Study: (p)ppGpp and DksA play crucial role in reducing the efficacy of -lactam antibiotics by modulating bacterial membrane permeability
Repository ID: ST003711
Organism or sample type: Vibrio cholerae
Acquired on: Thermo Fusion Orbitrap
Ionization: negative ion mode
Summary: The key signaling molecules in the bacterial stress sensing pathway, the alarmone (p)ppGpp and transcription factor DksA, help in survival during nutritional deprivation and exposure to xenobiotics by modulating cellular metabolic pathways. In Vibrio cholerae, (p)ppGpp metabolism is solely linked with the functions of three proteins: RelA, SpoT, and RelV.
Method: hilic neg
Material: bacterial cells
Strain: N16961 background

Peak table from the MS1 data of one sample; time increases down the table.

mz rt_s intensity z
360.9324 664 6.4e3 -
648.7911 664 5.5e3 -
171.8742 666 6.7e3 -
670.8375 666 5.4e3 -
662.7673 669 5.5e3 -
280.9274 669 5.2e3 -
404.8124 671 5.8e3 -
230.8455 673 4.8e3 -
116.9594 675 8.5e3 -
550.8137 675 7.8e3 -
490.8318 675 5.0e3 -
312.1723 676 7.8e3 -
272.9135 676 5.4e3 -
544.7407 676 5.2e3 -
248.8688 676 4.7e3 -
568.7670 678 5.7e3 -
550.7955 680 4.9e3 -
98.9667 682 4.8e4 -
522.7795 682 5.6e3 -
124.0514 682 5.5e3 -
191.1077 682 5.3e3 -
138.0307 682 5.1e3 -
127.0011 684 4.0e4 -
134.0471 684 3.2e4 -
468.8678 685 6.4e3 -
466.8129 687 1.6e4 -
530.8499 689 5.6e3 -
115.0399 691 4.3e4 -
630.8194 691 5.1e3 -
604.7826 691 5.0e3 -
326.8252 693 1.3e4 -
326.1108 694 6.8e3 -
101.0242 696 5.5e4 -
384.7839 696 5.1e3 -
420.7786 696 5.0e3 -
129.0555 698 3.8e4 -
93.0092 698 7.6e3 -
338.7755 698 6.3e3 -
238.8011 698 5.3e3 -
173.0818 698 4.9e3 -
134.0471 700 3.8e4 -
157.0518 700 5.2e3 -
370.8334 701 1.7e4 -
180.8399 701 7.3e3 -
164.0352 701 5.0e3 -
134.9444 703 6.0e3 -
158.1266 703 4.8e3 -
83.0249 705 4.5e4 -
115.0399 705 4.1e4 -
187.0975 707 7.8e3 -
295.9065 709 5.3e3 -
158.0821 709 5.0e3 -
143.0712 712 3.8e4 -
254.8907 712 6.2e3 -
101.0242 714 5.6e4 -
139.0511 714 6.6e3 -
96.9599 717 5.6e3 -
180.8399 719 7.4e3 -
135.0311 719 5.6e3 -
127.0011 721 4.0e4 -
110.0358 721 8.0e3 -
484.8419 721 7.1e3 -
187.0098 721 5.9e3 -
622.7496 721 5.9e3 -
87.0449 721 5.5e3 -
129.0556 724 4.3e4 -
83.0249 724 4.1e4 -
492.8368 724 7.0e3 -
290.9358 724 5.0e3 -
134.8945 726 3.4e4 -
107.0249 726 9.5e3 -
662.7673 726 5.7e3 -
111.0450 726 5.4e3 -
352.9193 726 4.9e3 -
498.7349 730 4.9e3 -
161.0454 732 1.1e4 -
352.8677 732 5.1e3 -
294.9032 733 4.6e4 -
387.2755 737 5.5e3 -
352.2132 737 5.0e3 -
346.9283 737 4.8e3 -
82.0296 739 6.3e3 -
164.0352 739 5.0e3 -
572.8605 740 8.5e3 -
648.7912 740 5.0e3 -
588.8346 744 8.9e3 -
171.0662 744 8.6e3 -
169.0618 744 5.1e3 -
215.0099 746 7.5e3 -
127.0511 746 5.2e3 -
171.1026 751 4.1e4 -
83.0249 753 4.2e4 -
420.7213 753 5.7e3 -
320.7469 753 5.3e3 -
134.0471 756 3.8e4 -
148.0515 756 6.1e3 -
98.0246 758 3.2e4 -
147.0297 758 4.9e3 -
134.9436 760 3.7e4 -
127.0011 760 3.7e4 -
215.0328 760 5.1e3 -
101.0242 762 5.3e4 -
157.0869 762 4.1e4 -
143.0712 762 4.0e4 -
129.0556 763 4.2e4 -
180.8400 765 7.8e3 -
99.0450 765 5.3e3 -
336.7782 765 5.0e3 -
135.0310 769 5.1e3 -
514.8184 771 5.4e3 -
194.9058 772 5.1e3 -
116.9723 774 5.5e4 -
112.0038 774 5.3e3 -
320.7469 774 5.0e3 -
98.9667 776 5.2e4 -
136.9414 776 4.8e3 -
588.7514 778 5.8e3 -
211.1340 778 4.8e3 -
134.8945 779 3.4e4 -
412.9574 781 6.5e3 -
121.0391 783 6.9e3 -
378.8856 783 6.4e3 -
134.0471 785 4.1e4 -
408.7711 785 6.6e3 -
141.0919 785 4.9e3 -
151.0399 788 6.8e3 -
112.0232 788 5.9e3 -
202.0288 788 5.0e3 -
171.1026 790 3.7e4 -
111.0086 790 5.3e3 -
162.9398 790 4.9e3 -
115.0399 792 4.7e4 -
392.8803 792 2.7e4 -
83.0249 794 4.2e4 -
123.0279 794 6.6e3 -
640.7200 794 5.4e3 -
378.9045 794 5.2e3 -
127.0011 795 3.7e4 -
360.8227 795 1.2e4 -
152.0464 797 5.9e3 -
116.9723 799 5.3e4 -
136.0515 799 9.2e3 -
134.0358 799 6.7e3 -
134.8945 801 4.0e4 -
318.8644 801 4.9e3 -
141.0920 801 4.8e3 -
386.8649 803 1.1e4 -
435.2697 803 5.2e3 -
143.0712 804 4.0e4 -
98.0246 806 3.0e4 -
135.0309 806 6.2e3 -
164.0208 806 5.1e3 -
418.7240 810 6.2e3 -
132.0565 810 5.2e3 -
394.8784 812 9.3e3 -
566.7696 812 6.5e3 -
380.8894 812 4.8e3 -
98.0246 813 2.8e4 -
396.8577 815 5.3e3 -
502.7245 817 5.6e3 -
124.0514 819 5.0e3 -
416.8413 820 6.6e3 -
330.8980 820 5.1e3 -
506.8887 822 7.5e3 -
116.9723 826 5.0e4 -
670.8378 826 5.9e3 -
173.1182 826 5.4e3 -
290.9358 826 5.4e3 -
624.7466 831 5.0e3 -
127.0511 831 4.8e3 -
506.7480 831 4.8e3 -
115.0399 833 4.7e4 -
174.9924 833 3.7e4 -
151.0512 833 6.5e3 -
326.1108 833 6.1e3 -
242.9855 833 5.1e3 -
94.0296 833 4.8e3 -
119.0249 835 7.2e3 -
127.0011 836 3.4e4 -
153.0304 836 7.5e3 -
101.0242 838 5.5e4 1
134.0471 838 4.1e4 -
400.7578 838 5.9e3 -
522.7797 838 4.8e3 -
202.9874 840 1.2e4 -
140.0352 842 5.0e3 -
482.7608 842 4.9e3 -
141.0919 842 4.9e3 -
116.9723 843 5.2e4 -
378.8647 843 5.9e3 -
134.0471 847 3.7e4 -
135.8946 847 5.7e3 -
320.8042 849 5.6e3 -
143.0712 850 4.1e4 -
74.0246 850 1.2e4 -
96.9599 850 5.1e3 -
558.8923 852 4.8e3 -
116.9723 854 5.1e4 -
129.0556 854 4.3e4 -
134.0470 856 4.0e4 1
98.9667 859 4.4e4 -
75.0086 863 4.2e4 -
223.0824 863 6.5e3 -
254.8907 863 5.1e3 -
352.2132 864 5.9e3 -
150.9479 864 5.2e3 -
384.8672 866 1.7e4 -
604.7827 868 5.0e3 -
213.1860 868 4.9e3 -
116.9723 869 4.9e4 -
296.9013 869 1.3e4 -
134.0471 871 4.3e4 -
312.9269 871 4.9e3 -
161.9445 871 4.8e3 -
83.0249 873 4.4e4 -
115.0399 873 4.1e4 -
141.0304 875 5.5e3 -
158.0821 876 5.9e3 -
271.2280 876 4.7e3 -
187.0098 878 6.1e3 -
111.0086 878 5.7e3 -
127.0511 878 5.5e3 -
116.9723 880 4.9e4 -
330.8798 880 5.3e3 -
141.0920 880 5.0e3 -
169.0869 882 6.7e3 -
143.0712 884 4.0e4 -
78.9588 884 6.1e3 -
72.0089 884 4.7e3 -
664.7650 885 4.9e3 -
318.8644 887 4.8e3 -
98.9667 889 5.0e4 -
213.1496 889 6.9e3 -
336.8880 891 5.2e3 -
120.9276 892 4.9e3 -
180.8400 894 6.2e3 -
129.0192 894 5.7e3 -
306.8535 894 4.8e3 -
410.9099 896 5.3e3 -
129.0556 899 4.7e4 1
115.0399 899 4.7e4 -
128.0352 901 1.7e4 -
112.0038 901 5.0e3 -
380.8894 903 4.7e3 -
116.9723 906 5.1e4 -
158.9117 908 1.9e4 -
378.9044 908 6.0e3 -
648.7904 912 4.8e3 -
328.9007 913 9.8e3 -
272.8381 913 5.0e3 -
94.0296 913 4.9e3 -
131.0712 915 1.4e4 -
392.9378 915 1.2e4 -
136.0402 915 8.1e3 -
144.0746 917 5.5e3 -
372.8312 920 5.4e3 -
468.8680 922 6.9e3 -
232.8374 922 5.8e3 -
112.0402 924 6.7e3 -
136.9226 924 4.9e3 -
134.0471 926 3.5e4 -
75.0086 929 5.3e4 -
84.0089 929 1.9e4 -
83.0249 931 3.9e4 -
184.9943 931 5.5e3 -
115.0399 936 4.5e4 -
306.8535 936 5.9e3 -
640.7207 938 5.8e3 -
173.0819 940 5.6e3 -
434.8647 940 5.0e3 -
159.9922 941 5.7e3 -
134.0471 945 3.8e4 -
115.0399 947 4.4e4 -
100.0038 947 1.2e4 -
205.1598 947 6.0e3 -
143.0712 949 4.2e4 -
194.9059 949 5.5e3 -
116.9723 950 5.4e4 -
112.0231 950 5.2e3 -
131.0348 952 5.8e3 -
115.0399 956 4.4e4 -
134.0471 956 3.7e4 -
142.0508 956 8.1e3 -
157.9941 957 5.3e4 -
145.0505 959 6.6e3 -
288.8875 961 1.0e4 -
157.0869 963 4.1e4 -
254.9680 963 1.8e4 -
232.8374 963 5.3e3 -
392.7971 963 4.8e3 -
115.0399 964 4.6e4 -
127.0011 964 3.6e4 -
234.9759 964 1.3e4 -
400.7578 964 5.2e3 -
232.9756 966 5.6e3 -
418.7241 968 4.9e3 -
624.7463 970 4.8e3 -
286.8901 971 2.1e4 -
314.9803 971 1.1e4 -
112.9991 971 6.7e3 -
604.7827 971 5.0e3 -
566.7693 971 4.9e3 -
111.0086 971 4.9e3 -
134.0471 973 4.1e4 -
388.9129 973 7.1e3 -
177.0920 973 5.1e3 -
134.8945 975 3.3e4 -
151.0610 975 7.6e3 -
310.9345 977 2.5e4 -
98.9667 979 4.6e4 -
108.9018 980 5.5e4 -
150.9479 980 5.4e3 -
348.7863 980 5.3e3 -
129.0556 982 4.7e4 -
98.0246 982 4.2e4 -
490.8574 982 1.2e4 -
218.0065 982 9.7e3 -
102.9566 982 4.9e3 -
87.0198 984 6.8e3 -
208.9943 984 5.6e3 -
211.1340 984 4.8e3 -
195.0775 985 5.9e3 -
199.0976 985 5.5e3 -
116.9723 987 5.0e4 -
83.0249 989 4.0e4 -
145.0869 989 1.2e4 -
136.9225 989 5.7e3 -
192.9586 991 1.4e4 -
99.0198 991 8.1e3 -
312.9327 991 7.2e3 -
202.0263 994 9.7e3 -
662.7671 998 6.2e3 -
221.0667 998 5.2e3 -
132.9818 1003 1.1e4 -
272.9134 1003 5.7e3 -
336.7782 1007 6.1e3 -
143.9784 1007 5.6e3 -
352.9972 1007 4.9e3 -
143.0712 1010 4.1e4 -
177.0920 1010 5.0e3 -
201.0255 1012 5.8e4 1
272.9697 1012 5.3e3 -
238.8011 1012 5.0e3 -
129.0556 1014 4.4e4 -
113.0606 1014 6.1e3 -
172.1059 1014 5.4e3 -
112.0038 1017 5.9e3 -
136.9414 1017 4.8e3 -
98.0246 1019 4.3e4 -
114.0195 1021 1.8e4 -
129.0555 1022 4.2e4 -
139.0148 1022 4.8e3 -
306.8535 1024 5.9e3 -
522.7795 1024 4.9e3 -
184.9943 1028 5.9e3 -
133.9496 1028 5.1e3 -
98.9667 1029 4.7e4 -
213.1861 1029 4.9e3 -
99.0086 1031 8.5e3 -
116.9723 1035 5.0e4 -
482.8442 1035 1.0e4 -
129.0555 1038 4.3e4 -
442.8259 1043 7.4e3 -
282.2521 1043 5.7e3 -
98.0246 1047 4.6e4 -
240.7983 1049 5.0e3 -
134.0471 1052 3.7e4 -
468.8105 1052 1.1e4 -
159.1025 1052 9.0e3 -
412.9574 1052 8.2e3 -
324.9820 1052 5.5e3 -
176.9810 1054 5.9e3 -
195.0775 1054 5.8e3 -
139.0148 1054 4.7e3 -
115.0399 1056 4.9e4 -
172.9578 1056 3.0e4 -
91.0035 1056 1.2e4 -
155.0712 1056 6.3e3 -
336.9712 1056 5.6e3 -
157.0869 1057 4.4e4 -
110.0246 1057 8.6e3 -
299.0026 1057 6.5e3 -
221.1503 1057 6.1e3 -
221.0667 1057 5.2e3 -
123.0086 1059 6.1e3 -
648.7908 1059 5.0e3 -
143.0712 1061 4.5e4 1
117.0192 1061 2.0e4 -
87.0086 1061 2.0e4 -
129.0556 1063 4.6e4 -
203.0231 1063 1.0e4 -
130.0508 1066 7.6e3 -
112.0232 1066 4.8e3 -
156.0050 1068 5.1e3 -
127.0011 1070 3.8e4 -
180.0877 1070 5.6e3 -
96.9599 1071 4.9e3 -
98.9667 1073 4.4e4 -
129.0556 1073 4.3e4 -
185.1183 1073 1.6e4 -
